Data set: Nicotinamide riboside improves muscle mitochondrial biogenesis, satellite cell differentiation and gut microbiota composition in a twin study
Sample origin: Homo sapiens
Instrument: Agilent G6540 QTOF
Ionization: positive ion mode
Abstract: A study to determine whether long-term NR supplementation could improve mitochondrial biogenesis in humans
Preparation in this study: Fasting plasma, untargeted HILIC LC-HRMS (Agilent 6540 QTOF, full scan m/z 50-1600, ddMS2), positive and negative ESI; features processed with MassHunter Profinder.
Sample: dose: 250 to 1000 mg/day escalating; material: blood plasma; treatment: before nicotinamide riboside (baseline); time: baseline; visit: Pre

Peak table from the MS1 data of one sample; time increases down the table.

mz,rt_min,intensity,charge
136.930,8.36,5.8e2,-
496.420,8.37,6.8e2,-
288.290,8.39,1.3e3,-
437.345,8.39,4.9e2,-
307.912,8.39,4.1e2,-
420.007,8.40,2.5e3,1
378.981,8.40,1.2e3,-
182.986,8.40,7.9e2,-
112.039,8.40,4.9e2,-
214.918,8.41,8.4e2,-
527.435,8.41,5.5e2,-
150.112,8.41,4.7e2,-
359.900,8.41,4.1e2,-
244.191,8.42,1.1e3,-
708.510,8.42,5.7e2,-
308.290,8.42,4.3e2,-
111.055,8.42,4.3e2,-
227.176,8.43,5.5e2,-
322.286,8.43,4.9e2,-
229.199,8.43,4.7e2,-
152.117,8.44,9.5e2,-
284.295,8.44,7.7e2,-
271.916,8.44,5.3e2,-
199.130,8.45,7.7e2,-
225.132,8.46,6.8e2,-
212.143,8.47,6.0e2,-
90.935,8.47,5.4e2,-
358.369,8.47,4.7e2,-
123.056,8.47,4.5e2,-
377.327,8.47,4.0e2,-
307.916,8.48,4.0e2,-
323.929,8.48,4.0e2,-
195.185,8.49,6.6e2,-
279.159,8.50,5.3e2,-
124.039,8.50,4.0e2,-
435.322,8.51,1.1e3,-
123.087,8.51,6.8e2,-
468.390,8.52,8.7e2,-
308.294,8.52,4.9e2,-
266.223,8.53,4.7e2,-
600.466,8.53,4.1e2,-
103.050,8.54,5.6e2,-
322.286,8.54,4.8e2,-
171.150,8.54,4.6e2,-
538.538,8.55,4.2e2,-
289.292,8.55,4.2e2,-
112.040,8.56,4.7e2,-
393.290,8.56,4.1e2,-
211.003,8.58,4.7e2,-
439.384,8.58,4.4e2,-
172.956,8.59,4.2e2,-
152.947,8.60,8.5e2,-
151.035,8.60,5.3e2,-
226.159,8.63,5.6e2,-
203.063,8.63,5.5e2,-
325.201,8.64,4.4e2,-
229.200,8.65,4.6e2,-
336.323,8.66,5.9e2,-
395.358,8.66,5.7e2,-
139.050,8.66,4.7e2,-
199.137,8.67,6.0e2,-
212.144,8.67,5.0e2,-
282.905,8.68,6.4e2,-
312.362,8.68,5.2e2,-
364.346,8.68,4.3e2,-
364.340,8.69,5.2e2,-
340.354,8.69,4.5e2,-
227.174,8.70,6.8e2,-
540.450,8.70,4.8e2,-
124.039,8.71,4.8e2,-
195.186,8.71,4.7e2,-
439.378,8.71,4.5e2,-
708.509,8.73,6.2e2,-
145.075,8.73,5.6e2,-
372.347,8.73,4.2e2,-
600.468,8.74,4.3e2,-
225.132,8.75,6.4e2,-
157.170,8.75,5.1e2,-
325.200,8.75,4.0e2,-
237.233,8.76,5.7e2,-
271.915,8.76,4.7e2,-
336.323,8.77,7.4e2,-
123.055,8.77,5.0e2,-
199.130,8.78,6.6e2,-
172.956,8.78,6.0e2,-
125.070,8.78,4.3e2,-
142.098,8.79,6.6e2,-
251.184,8.79,4.1e2,-
496.422,8.80,6.6e2,-
483.409,8.81,4.6e2,-
408.368,8.82,8.3e2,-
136.931,8.82,4.4e2,-
214.254,8.82,4.3e2,-
382.382,8.83,6.8e2,-
437.345,8.83,6.7e2,-
323.932,8.83,5.3e2,-
112.039,8.84,5.7e2,-
413.266,8.84,5.4e2,-
204.917,8.84,4.0e2,-
565.566,8.85,4.9e2,-
340.350,8.85,4.9e2,-
384.403,8.86,6.2e2,-
279.161,8.86,5.1e2,-
395.358,8.89,4.8e2,-
226.180,8.90,5.8e2,-
214.918,8.90,5.5e2,-
225.130,8.90,5.0e2,-
177.957,8.91,7.1e2,-
308.296,8.91,4.3e2,-
378.320,8.91,4.0e2,-
124.039,8.92,4.1e2,-
312.363,8.93,5.6e2,-
275.933,8.94,5.2e2,-
336.326,8.95,6.6e2,-
565.563,8.95,4.6e2,-
393.289,8.95,4.5e2,-
244.191,8.96,8.4e2,-
239.081,8.96,5.1e2,-
358.367,8.97,5.4e2,-
600.467,8.97,4.5e2,-
203.063,8.99,5.7e2,-
226.159,8.99,4.9e2,-
439.381,9.00,6.7e2,-
350.323,9.01,5.2e2,-
527.433,9.01,4.4e2,-
428.336,9.02,5.8e2,-
364.340,9.02,5.6e2,-
141.101,9.02,5.1e2,-
340.350,9.02,4.2e2,-
239.084,9.03,5.1e2,-
398.375,9.03,4.1e2,-
658.509,9.03,4.0e2,-
316.321,9.04,5.1e2,-
145.075,9.04,4.4e2,-
165.112,9.05,5.1e2,-
146.082,9.05,4.9e2,-
195.185,9.06,5.6e2,-
111.055,9.07,6.1e2,-
336.322,9.07,5.9e2,-
322.288,9.07,4.0e2,-
212.144,9.08,4.3e2,-
512.413,9.09,6.7e2,-
358.368,9.11,4.5e2,-
226.157,9.11,4.1e2,-
193.972,9.12,5.8e2,-
177.959,9.12,5.5e2,-
239.083,9.13,5.3e2,-
212.141,9.13,5.3e2,-
103.050,9.13,4.9e2,-
350.325,9.14,8.1e2,-
199.133,9.14,5.5e2,-
229.198,9.14,4.0e2,-
90.935,9.15,5.3e2,-
273.254,9.15,4.1e2,-
223.216,9.17,4.7e2,-
225.133,9.18,8.0e2,-
177.956,9.18,7.0e2,-
311.312,9.18,4.5e2,-
325.202,9.19,4.4e2,-
308.294,9.19,4.2e2,-
275.933,9.20,5.1e2,-
675.678,9.21,4.7e2,-
211.002,9.21,4.4e2,-
152.118,9.22,1.0e3,-
104.071,9.22,9.1e2,-
384.403,9.23,7.3e2,-
540.444,9.23,6.8e2,-
195.186,9.23,4.3e2,-
227.174,9.24,7.4e2,-
193.145,9.24,4.1e2,-
152.947,9.25,4.9e2,-
428.337,9.26,5.2e2,-
279.159,9.27,7.4e2,-
350.322,9.28,5.9e2,-
123.084,9.29,6.5e2,-
312.360,9.29,5.9e2,-
527.433,9.29,5.8e2,-
166.123,9.29,5.1e2,-
195.185,9.30,5.1e2,-
364.340,9.31,4.6e2,-
162.127,9.31,4.5e2,-
336.323,9.32,6.3e2,-
136.930,9.32,4.4e2,-
284.295,9.33,6.0e2,-
135.053,9.33,4.2e2,-
312.362,9.34,5.7e2,-
239.146,9.36,4.5e2,-
229.199,9.38,5.7e2,-
428.334,9.38,4.2e2,-
310.311,9.39,6.8e2,-
199.130,9.39,6.3e2,-
195.146,9.40,4.6e2,-
394.350,9.41,7.9e2,-
393.291,9.41,4.5e2,-
413.266,9.42,4.2e2,-
350.328,9.44,6.7e2,-
212.147,9.44,4.6e2,-
103.050,9.45,6.2e2,-
380.338,9.46,5.8e2,-
143.118,9.47,7.5e2,-
226.159,9.47,5.4e2,-
358.368,9.47,4.3e2,-
556.442,9.48,5.9e2,-
193.973,9.48,5.7e2,-
435.322,9.49,1.2e3,-
225.131,9.49,5.4e2,-
193.930,9.49,5.2e2,-
195.185,9.49,4.0e2,-
316.320,9.50,4.1e2,-
272.235,9.51,4.0e2,-
218.983,9.52,6.2e2,-
137.070,9.52,4.9e2,-
428.340,9.52,4.2e2,-
114.056,9.52,4.1e2,-
227.171,9.53,4.3e2,-
145.076,9.54,7.2e2,-
350.325,9.55,7.9e2,-
614.483,9.55,6.3e2,-
340.350,9.55,4.5e2,-
181.133,9.56,4.0e2,-
540.450,9.57,5.0e2,-
273.255,9.57,4.2e2,-
325.200,9.58,4.5e2,-
565.565,9.58,4.3e2,-
226.160,9.59,5.0e2,-
364.338,9.59,4.6e2,-
90.935,9.60,4.0e2,-
496.418,9.61,5.3e2,-
251.184,9.62,4.9e2,-
229.199,9.62,4.3e2,-
384.347,9.63,9.3e2,-
276.196,9.64,8.6e2,-
172.956,9.64,6.2e2,-
413.263,9.64,4.6e2,-
358.367,9.64,4.1e2,-
237.232,9.66,5.5e2,-
209.139,9.66,4.4e2,-
709.515,9.66,4.0e2,-
294.206,9.67,4.2e2,-
395.167,9.67,4.1e2,-
295.212,9.67,4.0e2,-
570.459,9.68,7.1e2,-
199.128,9.68,4.9e2,-
214.253,9.69,4.2e2,-
111.055,9.70,6.5e2,-
148.111,9.70,5.7e2,-
540.444,9.70,5.3e2,-
90.935,9.71,5.3e2,-
413.267,9.72,4.2e2,-
239.082,9.74,5.4e2,-
235.092,9.75,5.1e2,-
227.178,9.75,4.8e2,-
195.185,9.77,5.7e2,-
385.352,9.77,4.2e2,-
161.071,9.78,4.5e2,-
227.156,9.79,6.0e2,-
165.112,9.80,7.3e2,-
336.326,9.80,6.2e2,-
251.185,9.81,6.9e2,-
182.136,9.81,4.8e2,-
419.316,9.81,4.5e2,-
408.367,9.81,4.3e2,-
114.092,9.82,4.8e2,-
428.336,9.83,4.2e2,-
182.985,9.84,1.3e3,-
237.232,9.85,5.2e2,-
275.934,9.86,5.7e2,-
157.169,9.86,4.0e2,-
212.144,9.87,6.2e2,-
199.133,9.88,8.0e2,-
226.159,9.88,6.1e2,-
526.430,9.89,7.3e2,-
203.063,9.90,5.1e2,-
322.284,9.90,4.8e2,-
177.958,9.90,4.4e2,-
309.227,9.90,4.1e2,-
244.192,9.91,9.1e2,-
139.051,9.91,4.4e2,-
123.089,9.92,6.1e2,-
227.176,9.93,5.0e2,-
239.082,9.94,5.7e2,-
452.391,9.94,4.7e2,-
437.345,9.95,8.0e2,-
273.253,9.95,5.9e2,-
209.136,9.95,5.3e2,-
243.288,9.95,4.8e2,-
380.338,9.95,4.4e2,-
364.340,9.95,4.0e2,-
336.322,9.97,6.6e2,-
350.321,9.97,4.8e2,-
468.391,9.97,4.0e2,-
145.985,9.99,6.1e2,-
675.676,9.99,4.9e2,1
157.170,9.99,4.0e2,-
295.213,10.00,7.8e2,-
229.199,10.00,6.5e2,-
272.235,10.00,5.6e2,-
556.440,10.00,4.7e2,-
122.054,10.01,1.4e3,-
408.366,10.01,5.4e2,-
614.488,10.02,4.0e2,-
143.118,10.03,6.6e2,-
214.252,10.03,4.7e2,-
226.159,10.05,4.5e2,-
227.175,10.06,5.2e2,-
422.329,10.08,4.0e2,-
196.154,10.09,4.2e2,-
208.134,10.10,7.1e2,-
177.958,10.10,4.8e2,-
139.049,10.12,4.6e2,-
223.116,10.12,4.0e2,-
384.402,10.13,8.7e2,-
512.413,10.14,5.0e2,-
103.050,10.14,4.6e2,-
284.296,10.15,4.2e2,-
212.148,10.16,8.3e2,-
239.082,10.16,5.6e2,-
496.418,10.16,5.1e2,-
193.929,10.16,5.0e2,-
428.337,10.16,4.6e2,-
394.165,10.17,1.1e3,1
199.139,10.17,5.5e2,-
393.290,10.17,5.4e2,-
227.174,10.18,4.6e2,-
225.131,10.19,6.8e2,-
350.327,10.19,6.6e2,-
312.360,10.19,6.0e2,-
192.139,10.20,3.4e3,-
436.342,10.20,3.1e3,-
209.139,10.20,6.6e2,-
146.078,10.20,4.3e2,-
393.293,10.23,5.4e2,-
364.342,10.23,5.2e2,-
203.064,10.23,5.1e2,-
422.326,10.23,4.2e2,-
382.379,10.24,1.0e3,-
104.070,10.24,9.6e2,-
195.187,10.24,4.9e2,-
369.384,10.24,4.6e2,-
149.023,10.25,1.2e3,-
172.956,10.25,5.7e2,-
152.099,10.25,4.3e2,-
276.197,10.26,7.2e2,-
226.161,10.28,6.1e2,-
137.071,10.28,6.0e2,-
123.084,10.28,5.6e2,-
225.128,10.28,4.6e2,-
111.055,10.30,5.7e2,-
150.113,10.32,9.8e2,-
322.284,10.32,6.6e2,-
312.363,10.32,4.8e2,-
244.191,10.33,7.7e2,-
336.328,10.33,5.6e2,-
89.060,10.33,4.4e2,-
273.253,10.33,4.0e2,-
413.266,10.34,4.2e2,-
276.195,10.36,7.6e2,-
145.986,10.37,6.3e2,-
279.160,10.37,4.1e2,-
135.044,10.39,4.0e2,-
90.935,10.40,4.9e2,-
148.096,10.40,4.7e2,-
419.317,10.41,5.1e2,-
422.328,10.41,4.7e2,-
209.139,10.42,9.0e2,-
123.082,10.43,5.0e2,-
142.097,10.44,7.7e2,-
197.128,10.44,4.8e2,-
452.392,10.44,4.5e2,-
392.288,10.45,2.2e3,-
196.127,10.45,6.3e2,-
145.985,10.45,5.6e2,-
279.156,10.45,4.1e2,-
284.206,10.46,5.7e2,-
145.076,10.46,5.2e2,-
199.142,10.47,6.3e2,-
129.102,10.48,6.1e2,-
237.235,10.48,4.9e2,-
105.953,10.49,1.2e3,-
336.324,10.49,7.1e2,-
123.086,10.49,6.0e2,-
123.055,10.49,5.7e2,-
119.089,10.50,1.4e3,-
424.362,10.50,4.5e2,-
395.169,10.50,4.4e2,-
309.225,10.51,7.9e2,-
428.333,10.51,7.4e2,-
179.127,10.51,6.8e2,-
195.184,10.52,5.4e2,-
135.055,10.52,4.2e2,-
256.175,10.54,7.2e2,-
218.983,10.54,5.3e2,-
141.959,10.55,9.2e2,-
226.160,10.55,6.0e2,-
340.353,10.55,4.0e2,-
193.143,10.56,1.3e3,-
196.153,10.56,6.3e2,-
234.998,10.56,4.7e2,-
322.287,10.56,4.3e2,-
117.091,10.56,4.1e2,-
